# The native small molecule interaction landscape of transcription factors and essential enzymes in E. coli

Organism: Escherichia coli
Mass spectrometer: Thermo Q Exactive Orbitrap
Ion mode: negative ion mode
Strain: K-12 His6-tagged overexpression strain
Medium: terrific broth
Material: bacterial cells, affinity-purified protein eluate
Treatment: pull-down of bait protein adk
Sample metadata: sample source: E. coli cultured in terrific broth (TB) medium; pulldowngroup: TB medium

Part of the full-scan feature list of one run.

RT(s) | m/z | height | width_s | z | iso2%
58 | 164.835 | 3.7e5 | 4 | - | -
58 | 159.065 | 3.6e5 | 8 | - | -
58 | 217.882 | 3.5e5 | 4 | - | -
58 | 215.885 | 3.4e5 | 4 | - | -
58 | 331.803 | 3.4e5 | 4 | - | -
58 | 335.797 | 3.4e5 | 4 | - | -
58 | 552.635 | 3.3e5 | 4 | - | -
58 | 254.828 | 3.2e5 | 5 | - | -
58 | 494.676 | 2.9e5 | 4 | - | -
58 | 278.829 | 2.9e5 | 4 | - | -
58 | 436.718 | 2.8e5 | 4 | - | -
58 | 173.081 | 2.7e5 | 7 | - | -
58 | 171.065 | 2.4e5 | 7 | - | -
58 | 133.049 | 2.0e5 | 5 | - | -
58 | 488.686 | 1.9e5 | 5 | - | -
59 | 144.964 | 2.1e6 | 7 | - | -
59 | 198.892 | 1.9e6 | 5 | - | -
59 | 316.806 | 1.6e6 | 4 | - | -
59 | 258.848 | 1.4e6 | 5 | - | -
59 | 233.103 | 1.3e6 | 7 | 1 | -
59 | 256.851 | 1.3e6 | 4 | - | -
59 | 263.891 | 1.3e6 | 5 | - | -
59 | 314.810 | 1.3e6 | 4 | - | -
59 | 200.889 | 1.3e6 | 5 | - | -
59 | 296.843 | 1.1e6 | 5 | - | -
59 | 238.885 | 1.1e6 | 5 | - | -
59 | 298.840 | 1.0e6 | 5 | - | -
59 | 356.799 | 8.9e5 | 4 | - | -
59 | 480.729 | 8.7e5 | 6 | - | -
59 | 240.882 | 7.8e5 | 5 | - | -
59 | 126.904 | 7.4e5 | 8 | - | -
59 | 318.804 | 7.3e5 | 4 | - | -
59 | 354.802 | 7.3e5 | 4 | - | -
59 | 257.875 | 6.7e5 | 4 | - | -
59 | 255.878 | 6.7e5 | 4 | - | -
59 | 414.758 | 5.8e5 | 4 | - | -
59 | 170.081 | 5.3e5 | 11 | - | -
59 | 140.933 | 4.5e5 | 6 | - | -
59 | 358.796 | 4.4e5 | 4 | - | -
59 | 184.097 | 4.3e5 | 11 | - | -
59 | 260.845 | 4.3e5 | 4 | - | -
59 | 478.733 | 4.1e5 | 4 | - | -
59 | 520.722 | 3.7e5 | 6 | - | -
59 | 258.866 | 3.6e5 | 4 | - | -
59 | 482.727 | 3.5e5 | 6 | - | -
59 | 260.863 | 3.1e5 | 4 | - | -
59 | 300.838 | 3.0e5 | 6 | - | -
59 | 142.948 | 2.9e5 | 5 | - | -
59 | 202.886 | 2.2e5 | 6 | - | -
59 | 110.035 | 2.1e5 | 6 | - | -
59 | 152.034 | 1.9e5 | 6 | - | -
59 | 126.091 | 1.8e5 | 7 | - | -
61 | 245.925 | 2.3e6 | 6 | - | -
61 | 205.932 | 2.2e6 | 5 | - | -
61 | 180.925 | 1.9e6 | 6 | - | -
61 | 311.897 | 1.7e6 | 6 | - | -
61 | 270.932 | 1.3e6 | 5 | - | -
61 | 304.857 | 1.1e6 | 5 | - | -
61 | 208.921 | 1.0e6 | 5 | - | -
61 | 310.924 | 9.3e5 | 5 | - | -
61 | 248.913 | 9.2e5 | 6 | - | -
61 | 273.920 | 9.0e5 | 5 | - | -
61 | 314.886 | 8.5e5 | 5 | - | -
61 | 344.849 | 8.4e5 | 5 | - | -
61 | 376.896 | 8.1e5 | 5 | - | -
61 | 207.929 | 7.1e5 | 5 | - | -
61 | 247.922 | 6.8e5 | 6 | - | -
61 | 182.922 | 5.7e5 | 7 | - | -
61 | 313.894 | 5.5e5 | 5 | - | -
61 | 379.884 | 5.3e5 | 5 | - | -
61 | 419.877 | 4.9e5 | 6 | - | -
61 | 158.943 | 3.5e5 | 6 | - | -
61 | 253.072 | 3.2e5 | 6 | - | -
61 | 210.918 | 3.0e5 | 5 | - | -
61 | 131.070 | 1.8e5 | 7 | - | -
62 | 212.972 | 2.5e6 | 9 | - | -
62 | 107.007 | 2.1e6 | 7 | - | -
62 | 286.890 | 2.0e6 | 6 | - | -
62 | 352.862 | 1.8e6 | 20 | - | -
62 | 351.889 | 1.4e6 | 6 | - | -
62 | 417.861 | 1.2e6 | 6 | - | -
62 | 392.854 | 1.1e6 | 22 | - | -
62 | 458.826 | 1.0e6 | 21 | - | -
62 | 564.791 | 1.0e6 | 6 | - | -
62 | 220.918 | 9.4e5 | 7 | - | -
62 | 498.818 | 9.3e5 | 19 | - | -
62 | 277.972 | 9.1e5 | 7 | - | -
62 | 246.898 | 9.0e5 | 8 | - | -
62 | 317.964 | 8.6e5 | 8 | - | -
62 | 280.960 | 7.3e5 | 8 | - | -
62 | 710.747 | 7.1e5 | 14 | - | -
62 | 523.825 | 7.1e5 | 5 | - | -
62 | 416.888 | 6.9e5 | 5 | - | -
62 | 457.854 | 6.6e5 | 5 | - | -
62 | 354.878 | 6.4e5 | 5 | - | -
62 | 604.783 | 5.7e5 | 16 | - | -
62 | 288.887 | 5.7e5 | 6 | - | -
62 | 354.859 | 5.5e5 | 6 | - | -
62 | 320.953 | 5.3e5 | 8 | - | -
62 | 118.950 | 5.2e5 | 8 | - | -
